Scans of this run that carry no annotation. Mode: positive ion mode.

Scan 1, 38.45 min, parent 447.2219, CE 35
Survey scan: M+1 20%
```
429.1308, 100
298.1903, 63
285.0856, 44
297.1506, 39
410.9617, 28
438.5136, 25
403.2727, 23
385.1384, 17
267.1298, 14
169.9534, 12
373.3836, 12
269.2675, 11
199.1502, 11
282.7530, 11
147.1303, 10
365.2170, 10
197.0648, 10
317.1749, 9
401.2998, 9
316.3057, 8
270.3367, 8
402.4377, 7
303.2692, 7
387.3552, 7
417.0942, 7
357.2281, 7
149.0190, 7
307.2872, 7
313.0579, 6
338.9199, 6
375.3296, 6
258.8330, 6
330.6562, 6
425.3975, 6
150.1654, 5
237.1418, 5
```

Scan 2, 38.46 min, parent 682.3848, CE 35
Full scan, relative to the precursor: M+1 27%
```
503.1732, 100
504.2291, 51
```

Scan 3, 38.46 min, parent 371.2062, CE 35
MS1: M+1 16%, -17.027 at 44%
```
203.0159, 100
353.2265, 76
209.2170, 38
132.8499, 38
327.2149, 34
177.1500, 25
206.9088, 21
343.1831, 16
225.0737, 16
221.2031, 15
190.9911, 15
340.1728, 14
362.4267, 11
299.0314, 10
339.0623, 9
283.2129, 8
230.0588, 7
208.1413, 6
242.9275, 5
175.1598, 5
336.2960, 4
252.1683, 4
265.2595, 4
212.9284, 4
144.8773, 4
240.9920, 4
297.2966, 4
146.8775, 4
239.2345, 4
287.0084, 3
249.0725, 3
285.0724, 3
328.9649, 3
```

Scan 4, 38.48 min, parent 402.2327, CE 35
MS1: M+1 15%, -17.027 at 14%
```
385.1399, 100
```

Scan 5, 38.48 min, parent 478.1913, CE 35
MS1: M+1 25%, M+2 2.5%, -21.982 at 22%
```
320.9000, 100
338.9898, 58
162.8945, 23
338.3761, 20
320.1614, 13
284.9270, 9
144.9548, 9
460.5298, 8
301.9286, 6
302.8695, 6
459.9283, 4
280.9518, 4
356.0740, 3
316.1157, 3
418.2809, 3
```

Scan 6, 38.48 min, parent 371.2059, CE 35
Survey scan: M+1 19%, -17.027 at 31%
```
203.0158, 100
353.2094, 49
209.0906, 39
133.0627, 24
191.1643, 21
327.1161, 17
283.2145, 12
325.3762, 11
176.8452, 9
285.2247, 8
312.3647, 8
207.0620, 7
305.1462, 6
293.2201, 6
301.0532, 5
165.0594, 5
221.1724, 5
163.0952, 5
225.2370, 4
361.7599, 4
355.2747, 4
249.2422, 4
195.0677, 3
```

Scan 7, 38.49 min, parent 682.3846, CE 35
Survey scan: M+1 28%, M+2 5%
```
503.2100, 100
504.2211, 43
```

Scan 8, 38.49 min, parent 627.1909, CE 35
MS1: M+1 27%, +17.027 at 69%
```
465.0264, 100
303.1060, 87
447.2152, 39
301.1561, 39
609.2841, 28
302.2054, 24
429.0087, 24
489.1736, 18
411.1410, 13
608.5600, 10
369.2078, 10
345.2066, 9
327.1951, 7
591.0394, 6
339.2697, 6
315.2246, 6
463.3235, 5
332.2144, 4
471.1122, 4
437.2148, 4
495.2439, 4
565.8672, 3
531.2040, 3
```

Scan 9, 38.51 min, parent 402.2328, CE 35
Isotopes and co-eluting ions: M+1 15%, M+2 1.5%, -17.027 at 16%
```
385.1552, 100
```

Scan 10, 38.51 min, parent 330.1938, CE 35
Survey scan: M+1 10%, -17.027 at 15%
```
312.1165, 100
209.1155, 85
321.1248, 23
284.0280, 19
315.1598, 15
294.0390, 15
284.9687, 13
241.2241, 13
166.1912, 11
122.0964, 10
137.1542, 9
300.6984, 9
200.8324, 8
312.7749, 8
101.9097, 8
280.0161, 8
168.1922, 7
156.1534, 6
250.2559, 6
216.0146, 5
260.2336, 5
206.2219, 5
138.0166, 5
298.2003, 4
```

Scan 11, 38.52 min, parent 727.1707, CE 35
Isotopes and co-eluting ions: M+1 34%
```
317.0981, 100
318.0646, 62
480.1626, 60
479.0591, 57
566.0940, 16
564.9913, 16
433.0589, 10
359.0994, 9
595.0378, 9
271.1104, 9
596.1141, 7
547.1671, 7
548.1654, 6
360.1428, 5
434.1481, 5
```

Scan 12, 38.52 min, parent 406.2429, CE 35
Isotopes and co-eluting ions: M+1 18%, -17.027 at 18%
```
349.1810, 100
```

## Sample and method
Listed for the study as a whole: Petroselinum crispum, blank sample
Acquired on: LTQ-FT (Thermo Fisher Scientific)
This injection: organism: Petroselinum crispum; tissue: shoot; cultivar: Paramount
Project: LC-MS analysis of parsley
